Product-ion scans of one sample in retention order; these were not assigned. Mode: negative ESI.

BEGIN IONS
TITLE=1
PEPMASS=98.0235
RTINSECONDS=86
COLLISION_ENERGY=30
66.6556 5
98.0236 100
END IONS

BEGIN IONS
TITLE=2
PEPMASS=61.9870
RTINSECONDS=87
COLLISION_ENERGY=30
61.9870 100
END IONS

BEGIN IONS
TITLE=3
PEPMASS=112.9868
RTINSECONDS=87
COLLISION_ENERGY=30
52.1984 2
68.9944 100
72.5508 2
72.9918 3
76.1414 2
78.3755 2
112.9860 5
END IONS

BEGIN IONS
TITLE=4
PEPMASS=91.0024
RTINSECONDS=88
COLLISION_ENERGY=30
56.0635 100
END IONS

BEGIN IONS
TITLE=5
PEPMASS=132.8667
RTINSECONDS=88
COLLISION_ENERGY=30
50.9574 1
68.9827 1
71.0126 1
115.0024 3
132.8667 100
END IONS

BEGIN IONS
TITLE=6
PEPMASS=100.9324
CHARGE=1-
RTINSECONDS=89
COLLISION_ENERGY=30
59.0124 4
73.0283 3
100.9323 100
END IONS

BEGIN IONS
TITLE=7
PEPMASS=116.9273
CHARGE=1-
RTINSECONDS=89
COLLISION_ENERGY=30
54.9184 1
59.0126 4
73.0280 6
99.9246 21
116.9274 100
END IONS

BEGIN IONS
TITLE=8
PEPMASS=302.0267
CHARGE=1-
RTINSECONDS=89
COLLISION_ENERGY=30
61.9870 100
65.0133 4
239.0305 3
END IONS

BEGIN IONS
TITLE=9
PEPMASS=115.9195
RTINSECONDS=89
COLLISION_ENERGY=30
68.9369 14
89.0133 16
99.9245 18
115.9199 100
END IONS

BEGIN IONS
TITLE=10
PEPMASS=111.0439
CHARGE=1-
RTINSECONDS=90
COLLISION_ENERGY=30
52.1113 14
83.0125 54
111.0439 100
END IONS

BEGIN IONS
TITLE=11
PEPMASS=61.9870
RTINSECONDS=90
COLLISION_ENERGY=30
61.9870 100
END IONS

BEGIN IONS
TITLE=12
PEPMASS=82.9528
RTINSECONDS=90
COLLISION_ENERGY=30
66.9579 7
82.9529 100
END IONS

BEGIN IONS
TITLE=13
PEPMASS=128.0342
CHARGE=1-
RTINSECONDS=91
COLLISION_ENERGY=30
113.3306 1
128.0342 100
END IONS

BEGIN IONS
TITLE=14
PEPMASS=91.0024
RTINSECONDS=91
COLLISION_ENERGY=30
59.5060 91
69.4665 100
83.5876 97
END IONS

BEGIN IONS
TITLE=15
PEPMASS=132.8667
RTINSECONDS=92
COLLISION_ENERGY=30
53.0124 1
71.0127 1
115.0026 4
132.8668 100
END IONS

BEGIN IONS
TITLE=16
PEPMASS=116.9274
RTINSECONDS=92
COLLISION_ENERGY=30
59.0125 31
71.0491 1
73.0281 10
99.9246 19
116.9274 100
END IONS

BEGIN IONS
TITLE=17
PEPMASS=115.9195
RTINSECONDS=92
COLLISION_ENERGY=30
56.5926 18
62.7906 21
73.2605 19
75.1261 20
88.9587 20
115.9195 100
END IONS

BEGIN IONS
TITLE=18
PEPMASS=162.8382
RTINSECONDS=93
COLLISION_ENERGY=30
61.9870 14
119.0496 1
133.8785 1
133.9407 1
162.8383 100
END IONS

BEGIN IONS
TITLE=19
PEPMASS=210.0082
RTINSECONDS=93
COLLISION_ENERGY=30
61.9873 72
67.9221 80
210.0078 100
END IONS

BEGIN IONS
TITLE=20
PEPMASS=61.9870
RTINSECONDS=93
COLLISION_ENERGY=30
61.9870 100
END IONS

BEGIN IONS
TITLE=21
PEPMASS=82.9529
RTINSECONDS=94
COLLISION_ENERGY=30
66.9579 8
82.9529 100
END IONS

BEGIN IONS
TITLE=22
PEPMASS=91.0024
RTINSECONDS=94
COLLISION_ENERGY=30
61.2840 100
69.7145 97
88.2281 96
END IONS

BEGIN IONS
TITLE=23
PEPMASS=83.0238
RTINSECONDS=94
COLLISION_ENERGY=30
66.9579 47
83.0238 100
END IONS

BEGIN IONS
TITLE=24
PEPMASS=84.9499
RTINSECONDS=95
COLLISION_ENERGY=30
68.9549 8
84.9499 100
END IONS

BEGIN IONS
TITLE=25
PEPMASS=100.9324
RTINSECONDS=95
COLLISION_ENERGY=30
59.0125 5
73.0280 3
78.9677 1
79.8702 1
100.9324 100
END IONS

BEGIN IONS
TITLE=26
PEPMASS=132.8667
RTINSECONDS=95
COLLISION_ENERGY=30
71.0126 1
103.0706 1
115.0025 2
132.8668 100
END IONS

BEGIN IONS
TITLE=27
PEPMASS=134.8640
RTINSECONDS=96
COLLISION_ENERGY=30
94.0382 1
109.8645 1
126.8506 1
134.8643 100
END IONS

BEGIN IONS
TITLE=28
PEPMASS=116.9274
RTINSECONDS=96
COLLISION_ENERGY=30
59.0126 4
73.0281 2
99.9247 19
116.9274 100
END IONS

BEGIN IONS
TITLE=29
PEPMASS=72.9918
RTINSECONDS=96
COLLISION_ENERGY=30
54.6875 4
62.8557 3
65.2692 4
72.9918 100
END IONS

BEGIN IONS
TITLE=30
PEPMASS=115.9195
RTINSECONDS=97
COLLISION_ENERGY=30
59.4929 21
62.8140 23
64.4167 23
98.9763 26
115.9197 100
END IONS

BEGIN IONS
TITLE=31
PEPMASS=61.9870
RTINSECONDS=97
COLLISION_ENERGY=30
61.9870 100
END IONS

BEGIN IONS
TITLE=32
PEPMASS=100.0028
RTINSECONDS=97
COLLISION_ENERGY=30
51.9140 4
72.9918 100
82.8755 4
89.9092 3
END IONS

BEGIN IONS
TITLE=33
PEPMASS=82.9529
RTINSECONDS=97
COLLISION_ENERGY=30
66.9579 7
82.9529 100
END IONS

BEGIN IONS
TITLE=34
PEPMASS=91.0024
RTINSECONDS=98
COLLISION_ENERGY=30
58.5577 100
86.8579 85
END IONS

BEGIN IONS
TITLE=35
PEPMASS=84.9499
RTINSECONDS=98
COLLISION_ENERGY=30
68.9549 7
84.9499 100
END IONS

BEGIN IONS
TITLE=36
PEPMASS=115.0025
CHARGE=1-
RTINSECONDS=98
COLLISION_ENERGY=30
71.0125 100
115.0024 8
END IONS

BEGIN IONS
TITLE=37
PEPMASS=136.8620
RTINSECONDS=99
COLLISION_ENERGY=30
93.0334 2
93.0444 1
136.8617 100
END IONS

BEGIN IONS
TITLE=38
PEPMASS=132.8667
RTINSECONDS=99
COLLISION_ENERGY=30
132.8375 1
132.8417 1
132.8667 100
132.8902 1
END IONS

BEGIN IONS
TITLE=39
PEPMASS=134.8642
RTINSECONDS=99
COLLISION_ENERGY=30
134.8400 1
134.8643 100
134.8945 1
END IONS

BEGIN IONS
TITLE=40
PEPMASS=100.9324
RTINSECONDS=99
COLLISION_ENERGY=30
59.0126 7
73.0281 18
100.9323 100
END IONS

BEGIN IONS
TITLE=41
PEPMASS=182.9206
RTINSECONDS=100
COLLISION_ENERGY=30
82.9529 3
83.0238 100
114.9190 15
115.8905 4
140.9096 5
182.9205 55
END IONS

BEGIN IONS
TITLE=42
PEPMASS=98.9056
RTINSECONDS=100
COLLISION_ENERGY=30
71.0125 3
98.9056 100
END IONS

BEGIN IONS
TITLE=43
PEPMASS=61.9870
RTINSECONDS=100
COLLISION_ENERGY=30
61.9870 100
END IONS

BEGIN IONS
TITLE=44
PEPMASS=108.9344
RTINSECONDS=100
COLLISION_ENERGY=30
52.1416 4
64.9445 100
95.9265 7
END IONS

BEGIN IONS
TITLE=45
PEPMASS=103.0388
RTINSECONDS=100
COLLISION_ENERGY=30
73.0282 100
103.0388 12
END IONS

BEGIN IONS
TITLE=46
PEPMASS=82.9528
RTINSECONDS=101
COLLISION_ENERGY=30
66.9579 7
82.9529 100
END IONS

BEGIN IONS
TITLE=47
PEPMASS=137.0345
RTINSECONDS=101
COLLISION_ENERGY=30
93.0446 100
137.0341 19
END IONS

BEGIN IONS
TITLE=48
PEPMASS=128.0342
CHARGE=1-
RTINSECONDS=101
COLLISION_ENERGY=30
79.1410 3
128.0342 100
END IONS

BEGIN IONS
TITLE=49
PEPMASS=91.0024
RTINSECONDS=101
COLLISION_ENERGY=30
52.9188 85
65.9936 76
66.9345 94
71.0181 79
73.0728 100
73.1021 93
82.0244 81
86.8876 97
END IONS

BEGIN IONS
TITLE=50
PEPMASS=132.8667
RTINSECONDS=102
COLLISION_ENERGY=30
132.8430 1
132.8668 100
132.8976 2
END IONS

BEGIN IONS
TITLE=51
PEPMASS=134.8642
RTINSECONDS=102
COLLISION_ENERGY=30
134.8401 1
134.8643 100
134.8935 8
END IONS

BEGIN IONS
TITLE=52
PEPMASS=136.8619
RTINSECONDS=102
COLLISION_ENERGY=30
93.0446 53
136.8617 100
END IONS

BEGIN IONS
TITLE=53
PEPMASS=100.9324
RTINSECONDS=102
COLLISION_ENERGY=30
59.0123 3
73.0280 2
100.9323 100
END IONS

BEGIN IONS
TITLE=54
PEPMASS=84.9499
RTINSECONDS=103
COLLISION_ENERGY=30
68.9550 8
84.9499 100
END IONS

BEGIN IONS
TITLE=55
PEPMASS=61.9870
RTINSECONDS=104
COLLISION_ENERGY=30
61.9870 100
END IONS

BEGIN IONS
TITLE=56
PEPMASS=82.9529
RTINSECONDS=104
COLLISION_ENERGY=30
66.9579 8
82.9528 100
END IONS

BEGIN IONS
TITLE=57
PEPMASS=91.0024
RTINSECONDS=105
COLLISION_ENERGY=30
55.7914 100
END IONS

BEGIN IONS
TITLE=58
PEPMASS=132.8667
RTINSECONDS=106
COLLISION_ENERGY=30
71.0125 3
71.0908 1
115.0022 3
132.8668 100
END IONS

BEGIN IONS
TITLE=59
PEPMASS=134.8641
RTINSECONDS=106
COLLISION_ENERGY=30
111.8812 1
134.8643 100
END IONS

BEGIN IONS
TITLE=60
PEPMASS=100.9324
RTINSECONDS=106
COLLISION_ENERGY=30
59.0124 2
73.0281 4
100.9324 100
END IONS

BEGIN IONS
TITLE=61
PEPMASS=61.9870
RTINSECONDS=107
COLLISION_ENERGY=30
61.9870 100
END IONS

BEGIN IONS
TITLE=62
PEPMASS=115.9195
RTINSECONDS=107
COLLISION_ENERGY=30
89.0134 26
99.9247 26
115.9195 100
END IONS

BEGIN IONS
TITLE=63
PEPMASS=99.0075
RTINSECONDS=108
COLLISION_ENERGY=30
50.9891 7
60.0340 7
71.0125 100
92.1167 7
99.0071 18
END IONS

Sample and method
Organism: Arabidopsis thaliana
Acquired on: Thermo Q Exactive HF hybrid Orbitrap
This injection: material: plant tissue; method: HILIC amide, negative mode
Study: Arabidopsis Nit1 knockout metabolomics
Repository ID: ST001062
